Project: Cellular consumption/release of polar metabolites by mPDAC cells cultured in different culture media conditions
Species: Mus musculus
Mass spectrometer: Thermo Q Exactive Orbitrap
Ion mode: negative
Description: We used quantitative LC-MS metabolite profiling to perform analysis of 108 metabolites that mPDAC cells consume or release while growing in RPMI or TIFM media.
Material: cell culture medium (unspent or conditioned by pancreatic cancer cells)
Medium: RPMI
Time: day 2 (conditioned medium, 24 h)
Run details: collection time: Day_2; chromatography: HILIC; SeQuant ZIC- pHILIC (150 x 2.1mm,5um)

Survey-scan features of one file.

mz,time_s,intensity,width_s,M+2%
74.024,583,8.7e4,25,-
462.100,583,6.1e4,21,-
569.155,583,4.8e4,9,-
257.035,583,4.5e4,29,-
122.026,583,3.9e4,22,-
91.041,583,3.7e4,39,-
667.484,583,3.7e4,11,-
285.029,583,3.3e4,8,-
271.361,583,3.3e4,5,-
92.471,583,3.2e4,35,-
99.046,583,3.0e4,27,-
340.916,583,2.8e4,17,-
263.054,583,2.6e4,13,-
115.926,583,2.1e4,9,-
95.015,584,2.0e5,26,-
90.028,584,1.5e5,22,-
553.193,584,1.4e5,15,-
125.025,584,1.4e5,28,-
264.074,584,1.3e5,17,-
149.056,584,1.2e5,24,-
356.092,584,1.0e5,12,-
239.025,584,9.4e4,22,-
445.086,584,8.2e4,17,-
94.972,584,5.8e4,24,-
227.067,584,4.7e4,11,-
662.390,584,4.5e4,41,-
555.159,584,4.5e4,11,-
249.049,584,4.4e4,5,-
159.565,584,4.2e4,7,-
403.105,584,4.0e4,11,-
876.379,584,3.5e4,7,-
207.038,584,3.5e4,7,-
239.067,584,3.4e4,8,-
171.068,584,3.4e4,34,-
115.942,584,2.9e4,5,-
638.234,584,2.8e4,11,-
184.706,584,2.6e4,12,-
160.063,584,2.1e4,11,-
123.049,585,2.1e5,24,-
546.176,585,1.6e5,17,-
347.110,585,1.0e5,9,-
75.009,585,9.3e4,32,-
87.046,585,7.0e4,6,-
385.119,585,5.8e4,20,-
335.010,585,4.8e4,9,-
865.162,585,4.7e4,25,-
97.030,585,3.9e4,33,-
187.044,585,3.9e4,11,-
287.088,585,3.7e4,9,-
188.445,585,3.2e4,8,-
124.002,585,2.9e4,20,-
79.106,585,2.8e4,24,-
411.496,585,2.7e4,26,-
149.996,585,2.5e4,15,-
74.844,585,2.3e4,30,-
82.636,585,2.3e4,14,-
74.213,585,2.2e4,24,-
99.009,585,2.1e4,7,-
176.458,585,2.0e4,15,-
132.069,586,1.1e5,6,-
360.014,586,9.6e4,17,-
523.376,586,4.7e4,8,-
552.195,586,4.5e4,13,-
166.064,586,4.4e4,11,-
256.238,586,3.9e4,27,-
203.022,586,3.6e4,13,-
469.730,586,3.2e4,33,-
140.073,586,3.1e4,12,-
152.924,586,2.9e4,15,-
85.168,586,2.3e4,26,-
85.176,586,2.2e4,16,-
71.795,586,2.0e4,25,-
96.986,587,1.2e5,101,-
372.133,587,1.0e5,14,-
217.040,587,9.3e4,7,-
83.015,587,7.4e4,7,-
335.098,587,7.3e4,8,-
248.074,587,6.1e4,18,-
417.191,587,5.3e4,28,-
145.051,587,4.8e4,14,-
329.142,587,4.7e4,6,-
294.400,587,4.0e4,22,-
350.359,587,3.9e4,34,-
395.754,587,2.3e4,16,-
167.045,588,2.3e5,15,-
318.132,588,1.1e5,9,-
336.165,588,7.5e4,11,-
535.159,588,4.7e4,7,-
340.114,588,4.2e4,11,-
662.406,588,4.1e4,28,-
148.992,588,3.1e4,11,-
166.976,588,3.1e4,26,-
90.020,588,3.0e4,32,-
110.026,588,2.6e4,16,-
384.520,588,2.6e4,5,-
137.026,588,2.6e4,13,-
115.940,588,2.2e4,17,-
137.938,588,2.1e4,19,-
85.152,588,1.9e4,14,-
115.004,590,5.7e4,19,-
481.168,590,5.1e4,6,-
423.941,590,4.1e4,16,-
108.137,590,2.4e4,13,-
523.386,590,2.3e4,11,-
117.436,590,2.2e4,26,-
88.799,590,2.1e4,11,-
149.076,591,2.1e5,13,-
132.069,591,1.6e5,9,-
683.180,591,1.5e5,17,-
159.511,591,8.1e4,7,-
289.066,591,4.2e4,15,-
486.184,591,4.1e4,6,-
248.417,591,3.6e4,5,-
523.371,591,3.5e4,25,-
159.450,591,3.5e4,19,-
242.105,591,3.0e4,20,-
138.002,591,2.6e4,6,-
86.409,591,2.4e4,22,-
146.060,592,2.1e5,12,-
127.007,592,1.7e5,9,-
94.978,592,1.4e5,15,-
178.074,592,1.2e5,27,-
296.150,592,1.1e5,8,-
463.117,592,8.2e4,7,-
300.081,592,7.4e4,8,-
423.961,592,6.4e4,7,-
151.077,592,6.2e4,13,-
175.026,592,5.7e4,7,-
553.737,592,4.9e4,7,-
119.018,592,4.6e4,12,-
121.030,592,4.4e4,12,-
159.569,592,4.2e4,17,-
109.042,592,4.2e4,14,-
152.084,592,4.0e4,13,-
667.895,592,3.6e4,12,-
128.998,592,3.0e4,46,-
91.031,592,2.7e4,25,-
85.251,592,2.6e4,17,-
340.503,592,2.4e4,14,-
142.052,592,2.3e4,5,-
115.905,592,2.1e4,19,-
301.903,592,2.0e4,26,-
113.812,592,1.9e4,12,-
113.226,592,1.9e4,9,-
293.101,593,1.4e5,14,-
115.004,593,9.1e4,11,-
229.046,593,7.1e4,11,-
201.073,593,5.8e4,12,-
181.040,593,4.6e4,12,-
128.016,593,4.0e4,7,-
167.255,593,3.8e4,6,-
306.073,593,3.6e4,17,-
137.992,593,3.5e4,43,-
94.971,593,3.0e4,21,-
317.047,593,2.7e4,18,-
271.335,593,2.4e4,6,-
126.009,594,1.7e5,15,-
129.016,594,1.5e5,11,-
127.005,594,1.1e5,8,-
278.099,594,8.4e4,11,-
445.066,594,7.3e4,9,-
172.062,594,5.1e4,28,-
385.055,594,4.8e4,20,-
76.925,594,2.7e4,5,-
97.521,594,2.0e4,12,-
121.235,594,1.9e4,15,-
127.016,596,1.4e5,12,-
127.062,596,1.1e5,19,-
126.015,596,6.2e4,14,-
334.988,596,4.2e4,8,-
85.241,596,3.5e4,6,-
209.125,596,2.8e4,6,-
136.864,596,2.7e4,18,-
206.138,596,2.6e4,9,-
112.133,596,2.6e4,7,-
128.004,596,2.5e4,15,-
250.854,596,2.5e4,11,-
115.932,596,2.3e4,17,-
384.525,596,2.0e4,14,-
312.116,597,8.8e4,17,-
127.018,597,6.8e4,13,-
159.507,597,6.1e4,14,-
267.094,597,4.6e4,14,-
106.492,597,3.2e4,11,-
469.740,597,2.4e4,20,-
277.118,598,8.2e4,12,-
533.052,598,7.4e4,11,-
405.033,598,6.7e4,9,-
257.027,598,5.4e4,12,-
411.051,598,3.3e4,12,-
160.063,598,3.2e4,52,-
577.017,598,3.1e4,11,-
383.051,598,2.9e4,7,-
137.983,598,2.1e4,12,-
79.958,599,1.7e5,15,-
313.097,599,1.0e5,20,-
394.110,599,8.0e4,12,-
131.052,599,7.5e4,12,-
511.070,599,6.4e4,8,-
431.050,599,4.1e4,13,-
